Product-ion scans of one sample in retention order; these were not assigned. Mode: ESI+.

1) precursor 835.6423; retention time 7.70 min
strong (>30%): 184.0775 537.3947 538.3925
medium (5-30%): 245.1672 284.8841 319.2217 374.1547 538.4696 778.5398 813.0584

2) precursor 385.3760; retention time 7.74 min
strong (>30%): 324.3257
medium (5-30%): 95.0926 97.0720 97.1053 109.0715 164.9367 170.9929 172.9923 324.2586 325.3289

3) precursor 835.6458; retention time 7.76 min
strong (>30%): 537.3924 538.3958
medium (5-30%): 87.8867 184.0741 321.2370 339.2870 476.9144 501.4588 537.4877 539.3958

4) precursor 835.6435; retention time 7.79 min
strong (>30%): 537.3949 538.3962
medium (5-30%): 184.0759 261.9599 321.2317 343.2269 449.1658 520.3970 539.3914 592.4961

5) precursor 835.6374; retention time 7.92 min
strong (>30%): 184.0764 537.3932 538.3912
medium (5-30%): 140.0719 290.9993 321.2052 531.2177 537.3102 539.3967 832.5797

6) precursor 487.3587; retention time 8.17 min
strong (>30%): 487.3582
medium (5-30%): 125.0092 133.0919 164.9313 246.2422 251.0188 305.2730 371.1769 391.3152 411.2273

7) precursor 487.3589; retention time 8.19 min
strong (>30%): 487.3575
medium (5-30%): 104.0450 131.9775 142.9566 186.9163 235.1836 385.2595 416.0665 443.3121 451.1605

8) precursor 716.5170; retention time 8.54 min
strong (>30%): 184.0765 575.5000
medium (5-30%): 53.9763 133.1171 263.2385 306.2823 377.2678 537.3884 538.4001 576.4958

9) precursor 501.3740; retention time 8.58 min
strong (>30%): 501.3745
medium (5-30%): 158.9670 165.0565 207.1127 317.2451 351.1979 377.2021 387.2440 442.3039 499.3509

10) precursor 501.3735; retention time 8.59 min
strong (>30%): 501.3735
medium (5-30%): 109.1089 118.0874 123.1229 137.1002 170.1051 263.1322 308.7630 355.3115 442.2122

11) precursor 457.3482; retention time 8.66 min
strong (>30%): 457.3467
medium (5-30%): 91.0601 124.0487 135.0989 185.1517 207.1327 220.9739 261.1111 279.2023 334.1366

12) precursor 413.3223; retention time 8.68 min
strong (>30%): 413.3247
medium (5-30%): 133.1033 138.1401 177.1661 184.0390 189.0133 339.0490 362.3035 363.8299 390.2973

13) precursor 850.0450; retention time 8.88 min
strong (>30%): 537.3913 807.9979
medium (5-30%): 184.0789 330.2309 337.1141 538.4039 539.4046 634.1870 796.5628 808.9982

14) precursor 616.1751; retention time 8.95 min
strong (>30%): 557.1720 616.1717
medium (5-30%): 218.1609 219.0014 227.1386 267.2851 275.2404 367.2805 524.6448 558.1469

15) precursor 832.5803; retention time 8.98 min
strong (>30%): 184.0755 537.3920
medium (5-30%): 114.0615 185.0791 329.1193 538.3897 645.4672 771.4966 830.5549 832.5739

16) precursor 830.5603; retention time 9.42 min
strong (>30%): 184.0761
medium (5-30%): 146.9840 185.9014 246.2106 284.0003 409.2418 646.5106 647.5084 827.7010 830.5554

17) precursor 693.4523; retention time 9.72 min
strong (>30%): 693.4551
medium (5-30%): 309.1786 382.1833 429.1589 436.2420 437.2126 483.3683 505.3534 690.4942 691.5408

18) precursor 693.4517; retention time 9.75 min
strong (>30%): 693.4481
medium (5-30%): 175.1346 209.1142 220.1266 221.1216 265.2353 296.1754 339.6860 437.2054 505.3457

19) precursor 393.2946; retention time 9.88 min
strong (>30%): 149.0280
medium (5-30%): 52.9142 73.8804 90.0709 95.0983 103.0196 121.0322 150.0303 151.0333 350.1966

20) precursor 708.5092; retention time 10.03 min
strong (>30%): 495.2654 551.3284 607.3885 608.3900 663.4512 664.4533
medium (5-30%): 184.0786 496.2672 497.2689 552.3302

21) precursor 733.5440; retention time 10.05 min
strong (>30%): 184.0765 733.5424
medium (5-30%): 101.0599 183.1151 312.1636 394.2103
weak (<5%): 58.0450 91.9823 186.1320 713.5736

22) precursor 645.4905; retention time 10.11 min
strong (>30%): 645.4847
medium (5-30%): 111.0565 157.1277 197.1152 207.0725 273.2128 417.2550 598.5249 643.4904 643.5321

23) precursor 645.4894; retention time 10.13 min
strong (>30%): 645.4890
medium (5-30%): 125.1425 221.1394 277.0706 377.2870 379.8009 599.4691 604.3459 635.1938 643.5738

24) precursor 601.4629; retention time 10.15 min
strong (>30%): 601.4637
medium (5-30%): 53.0140 151.0461 162.0696 177.1132 247.0257 277.2163 293.1769 598.9243 599.5358

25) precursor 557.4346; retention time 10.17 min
strong (>30%): 557.4357
medium (5-30%): 77.0590 121.0343 236.9335 251.1258 387.1127 467.2572 535.5559 546.5790 554.8451

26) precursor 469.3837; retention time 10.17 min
strong (>30%): 469.3865
medium (5-30%): 125.0247 131.0975 135.1243 209.1947 218.1258 225.1300 239.1570 279.2421 467.5452

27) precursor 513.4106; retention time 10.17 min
strong (>30%): 513.4093
medium (5-30%): 137.0652 256.2579 261.7860 293.1973 345.2628 428.8008 481.4050 511.1601 511.3848

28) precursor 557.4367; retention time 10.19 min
strong (>30%): 557.4366
medium (5-30%): 84.9911 123.0501 223.1748 235.1743 255.2375 271.2712 443.1905 553.8434 555.5187

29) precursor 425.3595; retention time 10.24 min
strong (>30%): 425.3602
medium (5-30%): 84.0519 109.1067 151.1535 202.9316 259.0401 324.3246 325.2827 351.2759 423.4294

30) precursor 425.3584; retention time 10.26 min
strong (>30%): 425.3571
medium (5-30%): 81.0293 96.0855 134.0774 135.1244 207.1156 235.1348 301.1678 323.1451 328.6761

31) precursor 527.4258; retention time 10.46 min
strong (>30%): 527.4306
medium (5-30%): 96.0504 97.0367 146.9168 184.1118 185.8935 255.1740 284.2636 487.3987 524.3447

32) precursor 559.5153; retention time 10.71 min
strong (>30%): 559.5131
medium (5-30%): 120.0153 165.0795 216.9209 219.1310 222.2344 254.9899 353.1937 431.8770 557.4446

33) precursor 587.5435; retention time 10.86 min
strong (>30%): 585.4600 587.5436
medium (5-30%): 85.0847 190.9084 216.9281 242.2907 317.1323 351.2580 353.2801 500.3604

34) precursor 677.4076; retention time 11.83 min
strong (>30%): 677.4059
medium (5-30%): 175.1376 186.1215 324.9070 355.1545 385.3537 391.3038 496.2647 530.5377 560.1308

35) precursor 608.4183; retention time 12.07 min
strong (>30%): 282.3162 608.4178
medium (5-30%): 87.0502 173.1151 339.3821 437.1893 539.5982 591.3690 605.3992 605.4364

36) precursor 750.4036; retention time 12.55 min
strong (>30%): 709.3759 710.3862 711.3740 712.3984 747.4767
medium (5-30%): 210.9378 226.9592 472.2768 496.0296 709.4810

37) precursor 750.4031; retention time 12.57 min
strong (>30%): 709.3788 710.3818 711.3754 712.3840
medium (5-30%): 115.0786 157.1205 216.9269 389.3018 560.8928 747.4784

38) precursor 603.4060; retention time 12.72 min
strong (>30%): 170.9668 226.9501 601.4734 601.5188 603.4018
medium (5-30%): 243.1358 326.3015 434.3054 579.7906 601.5665

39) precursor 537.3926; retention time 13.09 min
strong (>30%): 537.3938
medium (5-30%): 535.3235
weak (<5%): 154.1372 204.9897 282.2733 336.8050 346.8527 363.7841 369.2062 405.6828

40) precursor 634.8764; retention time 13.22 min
strong (>30%): 158.9666 226.9536
medium (5-30%): 87.0504 158.9931 227.9536 362.9252 420.8812 421.2728 515.3260 577.3333

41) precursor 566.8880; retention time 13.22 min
strong (>30%): 158.9672 226.9513
medium (5-30%): 90.9850 118.8402 243.9704 265.1611 296.9877 368.7949 383.1867 388.7752

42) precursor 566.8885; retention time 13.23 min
strong (>30%): 158.9677 226.9510
medium (5-30%): 159.9711 226.8813 227.0280 227.9695 327.3369 371.1195 377.0904 564.3818

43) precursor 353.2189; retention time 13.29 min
strong (>30%): 148.0919 230.1400
medium (5-30%): 124.0963 149.0933 150.0681 171.0968 171.1228 190.1125 229.9244 264.2684

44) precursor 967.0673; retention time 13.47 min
strong (>30%): 922.0111 923.0145 959.9606
medium (5-30%): 348.3202 666.0342 789.9673 866.7013 886.0084 943.9946 960.9590

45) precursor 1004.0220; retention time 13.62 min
strong (>30%): 943.9888
medium (5-30%): 230.9017 232.9252 278.8998 326.7217 784.6629 829.2057 892.5526 944.9852 945.9911

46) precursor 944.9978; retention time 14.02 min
strong (>30%): 126.0322 227.9499 387.4462 542.5239 560.7408 725.6033 752.3453 796.3724 809.1799 944.9906

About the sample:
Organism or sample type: Mus musculus
Mass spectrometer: maXis
Extract: methanol-water (1:1)
Genotype: germ free
Health: healthy
Method: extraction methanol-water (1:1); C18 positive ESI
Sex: female
Data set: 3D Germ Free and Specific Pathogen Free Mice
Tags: mouse
